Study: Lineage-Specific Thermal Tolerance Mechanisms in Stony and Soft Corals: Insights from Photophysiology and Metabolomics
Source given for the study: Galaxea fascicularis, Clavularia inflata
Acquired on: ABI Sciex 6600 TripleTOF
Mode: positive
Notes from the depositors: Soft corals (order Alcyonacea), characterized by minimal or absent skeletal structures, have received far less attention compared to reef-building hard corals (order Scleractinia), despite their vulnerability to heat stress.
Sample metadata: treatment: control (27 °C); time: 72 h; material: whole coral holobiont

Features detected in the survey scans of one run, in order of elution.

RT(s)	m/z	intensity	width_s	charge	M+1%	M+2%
138	520.363	5.9e6	4	1	33	-
138	75.844	3.6e6	9	-	-	-
138	451.259	2.8e6	3	-	-	-
138	455.367	1.4e6	3	-	-	-
138	696.519	1.4e6	7	-	-	-
138	316.321	1.3e6	4	-	-	-
139	96.956	1.3e7	3	-	-	-
139	910.713	1.3e7	5	1	70	27
139	71.172	4.1e6	5	-	-	-
139	888.598	2.3e6	4	1	88	-
139	894.586	2.2e6	4	-	-	-
139	804.669	1.8e6	7	-	-	-
139	142.159	1.1e6	5	-	-	-
140	636.521	1.2e7	9	1	44	-
140	390.275	9.8e6	22	1	30	-
140	498.380	8.8e6	4	1	36	-
140	712.551	5.9e6	7	1	48	-
140	88.737	2.4e6	3	-	-	-
140	688.491	1.7e6	9	-	-	-
140	684.575	1.4e6	4	-	-	-
140	560.352	1.3e6	22	-	-	-
140	132.102	1.3e6	20	-	-	-
140	72.282	1.2e6	7	-	-	-
140	242.284	1.2e6	16	-	-	-
140	75.055	1.1e6	5	-	-	-
140	698.535	1.1e7	6	1	40	-
140	72.730	7.5e6	9	-	-	-
140	88.512	6.7e6	5	-	-	-
140	850.668	4.7e6	3	1	50	-
140	657.577	3.6e6	7	-	-	-
140	72.841	3.1e6	5	-	-	-
140	822.636	2.1e6	11	1	52	-
140	684.520	1.9e6	8	-	-	-
140	634.505	1.8e6	11	-	-	-
140	687.538	1.6e6	6	-	-	-
140	72.081	1.3e6	24	-	-	-
140	706.561	1.2e6	10	-	-	-
140	557.355	1.1e6	3	-	-	-
141	846.584	1.5e7	3	1	55	27
141	824.652	7.8e6	6	1	56	-
141	807.608	6.1e6	4	2	117	-
141	86.956	5.6e6	3	-	-	-
141	71.173	5.0e6	7	-	-	-
141	72.506	2.7e6	9	-	-	-
141	852.680	2.2e6	9	-	-	-
141	759.530	2.0e6	6	-	-	-
141	88.290	1.6e6	6	-	-	-
141	90.956	1.3e6	3	-	-	-
141	72.617	1.2e6	9	-	-	-
142	494.348	1.1e7	4	1	31	-
142	156.150	9.9e6	5	-	-	-
142	826.618	6.1e6	3	-	-	-
142	88.737	5.0e6	3	-	-	-
142	834.578	3.8e6	5	1	66	-
142	85.399	3.2e6	3	-	-	-
142	878.611	3.2e6	7	1	56	-
142	417.788	2.9e6	5	-	-	-
142	838.621	2.9e6	7	-	-	-
142	816.097	2.6e6	5	-	-	-
142	472.363	2.6e6	4	-	-	-
142	809.108	2.3e6	4	-	-	-
142	138.066	1.9e6	122	-	-	-
142	803.658	1.3e6	8	-	-	-
142	83.618	1.2e6	4	-	-	-
142	814.624	9.1e6	3	-	-	-
142	86.957	8.9e6	3	-	-	-
142	804.585	7.9e6	4	1	52	-
142	611.540	4.6e6	7	-	-	-
142	806.565	4.6e6	3	1	44	-
142	87.068	4.3e6	4	-	-	-
142	792.587	3.1e6	9	-	-	-
142	904.593	2.9e6	4	1	59	-
142	736.570	1.5e6	7	-	-	-
142	375.260	1.3e6	5	-	-	-
142	87.179	1.2e6	3	-	-	-
143	824.602	1.1e7	3	1	47	-
143	85.399	6.6e6	3	-	-	-
143	576.390	5.6e6	3	-	-	-
143	89.179	5.1e6	3	-	-	-
143	361.274	4.1e6	7	-	-	-
143	85.511	3.5e6	5	-	-	-
143	793.590	3.0e6	8	-	-	-
143	738.542	2.9e6	5	1	75	-
143	284.295	2.8e6	9	-	-	-
143	392.292	2.6e6	7	-	-	-
143	774.540	2.3e6	7	-	-	-
143	126.066	1.9e6	92	-	-	-
143	88.076	1.6e6	5	-	-	-
143	659.488	1.2e6	5	-	-	-
143	628.542	1.3e7	7	1	19	-
143	455.384	8.9e6	4	-	-	-
143	302.305	8.4e6	8	1	20	-
143	88.954	8.3e6	4	-	-	-
143	766.574	8.1e6	5	1	49	-
143	790.573	7.5e6	4	1	51	-
143	816.595	7.4e6	7	1	64	-
143	780.588	7.1e6	7	1	49	-
143	799.592	3.7e6	3	-	-	-
143	128.143	3.2e6	3	-	-	-
143	672.520	2.4e6	11	-	-	-
143	878.743	2.0e6	6	-	-	-
143	437.374	1.5e6	12	-	-	-
143	200.153	1.3e6	3	-	-	-
143	71.060	1.2e6	5	-	-	-
144	611.508	2.3e6	9	-	-	-
144	938.587	2.1e6	3	-	-	-
144	876.728	1.7e6	5	-	-	-
144	737.611	1.4e6	9	-	-	-
144	144.982	1.3e6	19	-	-	-
145	786.588	1.2e7	3	1	41	21
145	774.583	7.7e6	3	1	42	-
145	334.295	4.1e6	10	-	-	-
145	624.439	3.8e6	3	-	-	-
145	613.554	3.1e6	6	-	-	-
145	389.192	2.3e6	18	-	-	-
145	351.301	2.2e6	3	-	-	-
145	739.627	2.1e6	9	-	-	-
145	446.347	1.8e6	3	-	-	-
145	826.593	1.3e7	4	1	57	-
145	636.497	6.3e6	5	1	48	-
145	468.379	4.9e6	4	-	-	-
145	815.594	4.7e6	3	-	-	-
145	772.614	3.3e6	5	-	-	-
145	441.368	2.8e6	4	-	-	-
145	755.575	2.4e6	5	-	-	-
145	140.082	1.9e6	7	-	-	-
146	862.571	2.9e6	3	-	-	-
146	766.536	2.5e6	7	-	-	-
146	766.692	2.3e6	5	-	-	-
146	88.112	1.9e6	22	-	-	-
146	464.337	1.5e6	5	-	-	-
146	85.051	1.3e6	6	-	-	-
146	751.626	1.1e6	9	-	-	-
147	427.353	1.4e7	3	1	34	-
147	844.604	1.4e7	5	1	48	22
147	832.592	8.7e6	5	1	57	73
147	830.584	2.5e6	3	-	-	-
147	752.675	2.4e6	5	1	52	-
147	409.343	2.3e6	3	-	-	-
147	748.570	2.0e6	4	-	-	-
147	388.296	1.9e6	3	-	-	-
147	341.135	1.1e6	9	-	-	-
147	166.098	1.1e6	7	-	-	-
147	738.661	8.1e6	7	1	55	-
147	557.356	7.4e6	2	-	-	-
147	786.661	6.5e6	5	1	57	-
147	784.648	5.6e6	6	1	66	-
147	472.193	4.3e6	7	-	-	-
147	552.341	3.4e6	3	-	-	-
147	436.354	2.6e6	3	-	-	-
147	992.592	1.4e6	9	-	-	-
148	115.123	4.1e6	3	-	-	-
148	774.663	2.5e6	9	-	-	-
148	826.635	2.4e6	6	-	-	-
148	90.291	2.1e6	3	-	-	-
148	136.062	2.1e6	9	-	-	-
148	81.402	2.0e6	6	-	-	-
148	198.124	1.1e6	7	-	-	-
149	756.613	1.5e7	7	1	51	-
149	746.629	1.4e7	7	1	48	-
149	448.342	1.0e7	5	1	34	-
149	806.629	6.6e6	5	1	45	-
149	356.145	5.1e6	5	-	-	-
149	440.348	5.0e6	3	-	-	-
149	750.539	4.4e6	3	1	45	-
149	772.648	4.4e6	5	1	44	-
149	892.630	3.2e6	3	1	62	-
149	413.337	3.1e6	3	-	-	-
149	809.647	2.3e6	3	-	-	-
149	805.618	1.9e6	4	-	-	-
149	81.513	1.1e6	3	-	-	-
149	778.597	9.8e6	5	1	56	-
149	780.614	9.0e6	5	1	54	-
149	755.601	4.7e6	6	-	-	-
149	78.287	4.3e6	5	-	-	-
149	538.326	3.9e6	3	-	-	-
149	868.678	3.9e6	9	1	64	-
149	770.632	3.5e6	5	1	52	-
149	102.128	3.2e6	5	-	-	-
149	416.203	3.2e6	4	-	-	-
149	78.399	2.0e6	4	-	-	-
149	252.109	2.0e6	5	-	-	-
149	81.178	1.9e6	7	-	-	-
149	512.188	1.6e6	4	-	-	-
149	225.123	1.2e6	4	-	-	-
150	752.585	1.4e7	5	1	58	-
150	268.300	9.4e6	3	-	-	-
150	74.287	6.4e6	4	-	-	-
150	860.599	5.1e6	4	1	42	-
150	446.326	3.8e6	5	-	-	-
150	850.591	2.8e6	10	1	51	-
150	790.617	2.5e6	5	-	-	-
150	223.108	2.4e6	9	-	-	-
150	92.068	1.7e6	4	-	-	-
150	966.578	1.3e6	7	-	-	-
150	162.077	1.3e6	3	-	-	-
151	540.219	1.3e7	3	-	-	-
151	513.330	1.2e7	3	1	27	-
151	750.567	9.9e6	3	1	56	-
151	554.235	8.0e6	3	-	-	-
151	774.566	6.9e6	4	1	64	-
151	397.160	6.6e6	6	-	-	-
151	774.623	5.9e6	15	-	-	-
151	75.844	4.7e6	11	-	-	-
151	78.063	2.5e6	7	-	-	-
151	423.138	2.5e6	10	-	-	-
151	522.208	2.4e6	7	-	-	-
151	990.578	1.5e6	8	-	-	-
151	91.054	1.1e6	8	-	-	-
151	734.628	1.3e7	8	1	46	-
151	127.087	1.1e7	22	-	-	-
151	230.248	9.9e6	3	-	-	-
151	814.592	9.3e6	4	1	51	-
151	742.598	9.3e6	7	1	68	-
151	736.644	8.4e6	5	1	48	-
151	754.598	7.9e6	7	-	-	-
151	740.583	5.4e6	5	1	63	-
151	380.279	3.6e6	5	-	-	-
151	784.545	3.5e6	4	1	41	-
151	607.183	2.6e6	6	-	-	-
151	738.570	2.6e6	3	-	-	-
151	76.954	2.5e6	5	-	-	-
151	762.588	2.5e6	7	-	-	-
151	748.644	2.4e6	7	-	-	-
151	958.556	1.9e6	5	-	-	-
151	750.660	1.6e6	6	-	-	-
151	773.611	1.4e6	5	-	-	-
151	997.534	1.3e6	7	-	-	-
151	76.730	1.3e6	3	-	-	-
151	77.065	1.2e6	4	-	-	-
152	720.613	1.5e7	7	1	42	-
152	724.644	1.0e7	9	1	50	-
152	72.730	8.6e6	5	-	-	-
152	840.649	5.9e6	9	1	55	-
152	77.402	4.1e6	3	-	-	-
152	370.161	3.8e6	3	-	-	-
152	717.320	3.6e6	3	-	-	-
152	77.178	3.3e6	6	-	-	-
152	722.535	3.3e6	3	-	-	-
152	78.959	2.3e6	8	-	-	-
152	79.621	1.9e6	5	-	-	-
152	799.629	1.8e6	6	-	-	-
152	78.511	1.8e6	7	-	-	-
152	78.175	1.2e6	5	-	-	-
152	705.553	1.1e6	8	-	-	-
153	662.536	1.5e7	5	1	43	-
153	499.314	7.7e6	3	-	-	-
153	74.399	6.0e6	3	-	-	-
153	75.620	5.5e6	5	-	-	-
153	724.550	5.4e6	4	1	50	-
153	75.397	5.1e6	5	-	-	-
153	75.956	5.0e6	3	-	-	-
153	73.839	3.2e6	3	-	-	-
153	74.175	3.0e6	5	-	-	-
153	75.508	2.3e6	3	-	-	-
153	77.513	2.1e6	4	-	-	-
153	78.735	1.5e6	4	-	-	-
153	75.844	1.5e7	4	-	-	-
153	74.063	6.2e6	5	-	-	-
153	142.098	5.9e6	5	-	-	-
153	72.841	5.2e6	4	-	-	-
153	97.991	2.3e6	12	-	-	-
153	75.732	2.2e6	6	-	-	-
153	185.059	2.1e6	13	-	-	-
153	394.295	1.6e6	6	-	-	-
153	608.187	1.5e6	5	-	-	-
153	75.173	1.4e6	4	-	-	-
154	686.536	8.0e6	5	1	56	-
154	775.627	3.9e6	11	-	-	-
154	72.282	3.9e6	4	-	-	-
154	788.639	2.4e6	9	-	-	-
154	402.187	2.1e6	9	-	-	-
154	259.129	1.9e6	25	-	-	-
154	786.623	1.9e6	5	-	-	-
154	690.530	1.7e6	5	-	-	-
154	72.393	1.5e6	3	-	-	-
154	86.097	1.4e6	5	-	-	-
154	74.510	1.4e6	3	-	-	-
155	712.551	1.3e7	5	1	54	-
155	72.841	1.1e7	3	-	-	-
155	70.949	6.9e6	4	-	-	-
155	660.522	4.6e6	7	1	68	-
155	634.504	4.5e6	5	1	48	-
155	684.521	4.4e6	5	-	-	-
155	235.092	3.4e6	4	-	-	-
155	804.670	3.1e6	5	1	71	-
155	72.953	2.7e6	3	-	-	-
155	646.506	2.3e6	6	-	-	-
155	690.370	2.0e6	15	-	-	-
155	722.489	1.8e6	7	-	-	-
155	76.506	1.6e6	4	-	-	-
155	127.087	1.5e7	4	-	-	-
155	206.046	1.0e7	5	-	-	-
155	72.506	9.4e6	5	-	-	-
155	98.975	8.0e6	13	-	-	-
155	71.284	7.8e6	5	-	-	-
155	158.012	7.3e6	15	-	-	-
155	167.048	7.1e6	15	-	-	-
155	688.494	5.7e6	3	1	56	-
155	768.633	4.3e6	4	1	39	-
155	790.656	4.2e6	5	1	51	-
155	620.489	3.7e6	4	-	-	-
155	72.617	3.6e6	5	-	-	-
155	802.655	3.5e6	10	1	53	-
155	287.163	3.0e6	3	-	-	-
155	401.102	2.8e6	3	-	-	-
155	284.046	2.4e6	11	-	-	-
155	201.087	2.2e6	7	-	-	-
155	70.724	1.9e6	5	-	-	-
155	737.574	1.7e6	13	-	-	-
155	71.395	1.7e6	3	-	-	-
155	801.645	1.4e6	5	-	-	-
156	218.046	1.6e7	5	-	-	-
156	610.505	1.4e7	6	1	37	-
156	183.061	1.2e7	14	-	-	-
156	101.107	8.1e6	4	-	-	-
156	299.163	6.9e6	4	-	-	-
156	311.164	6.2e6	4	-	-	-
156	672.520	4.6e6	6	1	69	-
156	160.045	4.5e6	11	-	-	-
156	234.020	2.9e6	4	-	-	-
156	222.020	2.7e6	5	-	-	-
156	740.603	2.6e6	3	-	-	-
156	385.273	2.6e6	7	-	-	-
156	206.077	2.1e6	16	-	-	-
156	663.498	1.9e6	4	-	-	-
156	413.102	1.8e6	4	-	-	-
156	176.093	1.4e6	5	-	-	-
157	70.949	9.3e6	3	-	-	-
157	661.484	5.2e6	3	1	48	-
157	1002.614	4.3e6	3	1	49	-
157	98.097	4.1e6	5	-	-	-
157	356.145	4.0e6	2	-	-	-
157	71.060	3.6e6	5	-	-	-
157	760.608	3.4e6	12	1	59	-
157	173.082	1.8e6	26	-	-	-
157	763.590	1.5e6	11	-	-	-
157	123.040	1.2e6	8	-	-	-
157	265.165	1.0e7	3	-	-	-
157	844.605	1.0e7	7	1	51	-
157	177.112	8.8e6	3	-	-	-
157	458.177	6.6e6	3	-	-	-
157	166.051	5.8e6	14	-	-	-
157	364.269	3.5e6	3	-	-	-
157	662.420	2.7e6	3	-	-	-
157	804.254	2.5e6	5	-	-	-
157	800.642	2.0e6	9	-	-	-
157	378.130	1.9e6	13	-	-	-
157	182.032	1.8e6	23	-	-	-
157	222.055	1.4e6	7	-	-	-
157	300.024	1.3e6	9	-	-	-
157	791.622	1.2e6	11	-	-	-
158	762.624	1.2e7	5	1	58	21
158	738.624	8.3e6	7	1	45	-
158	305.134	3.1e6	12	-	-	-
158	686.475	3.0e6	5	-	-	-
158	392.313	2.7e6	3	-	-	-
158	734.556	2.6e6	11	1	51	-
158	830.589	2.6e6	4	-	-	-
158	647.467	2.5e6	3	-	-	-
158	596.488	2.2e6	3	-	-	-
158	307.062	1.8e6	13	-	-	-
158	118.065	1.6e6	6	-	-	-
158	323.040	1.6e6	9	-	-	-
158	758.592	1.6e6	9	-	-	-
159	732.578	9.5e6	7	1	62	-
159	746.592	9.2e6	11	1	50	-
159	285.221	6.7e6	4	1	22	-
159	267.211	5.7e6	3	-	-	-
159	712.572	4.5e6	3	-	-	-
159	752.639	4.4e6	6	1	40	-
159	582.452	4.3e6	3	-	-	-
159	988.600	4.2e6	3	1	57	-
159	464.337	3.8e6	7	1	34	-
159	744.579	3.6e6	5	1	53	-
159	70.608	3.4e6	3	-	-	-
159	615.442	3.2e6	3	-	-	-
159	493.280	2.7e6	5	-	-	-
159	995.515	2.6e6	5	-	-	-
159	730.563	2.6e6	5	1	53	-
159	70.384	2.5e6	3	-	-	-
159	169.101	2.5e6	4	-	-	-
159	754.655	2.4e6	6	-	-	-
159	183.117	2.1e6	4	-	-	-
159	185.132	2.1e6	5	-	-	-
159	345.242	1.9e6	3	-	-	-
159	157.101	1.8e6	3	-	-	-
159	361.274	1.8e6	3	-	-	-
159	773.612	1.6e6	7	-	-	-
159	199.148	1.5e6	3	-	-	-
159	734.593	1.4e7	5	1	44	-
159	736.608	7.2e6	7	1	44	-
159	617.456	5.7e6	4	-	-	-
159	257.190	5.1e6	6	-	-	-
159	580.436	5.0e6	3	-	-	-
159	997.528	3.6e6	3	1	68	-
159	990.615	3.5e6	3	1	57	-
159	161.133	3.3e6	5	-	-	-
159	239.179	3.0e6	5	-	-	-
159	621.451	3.0e6	5	-	-	-
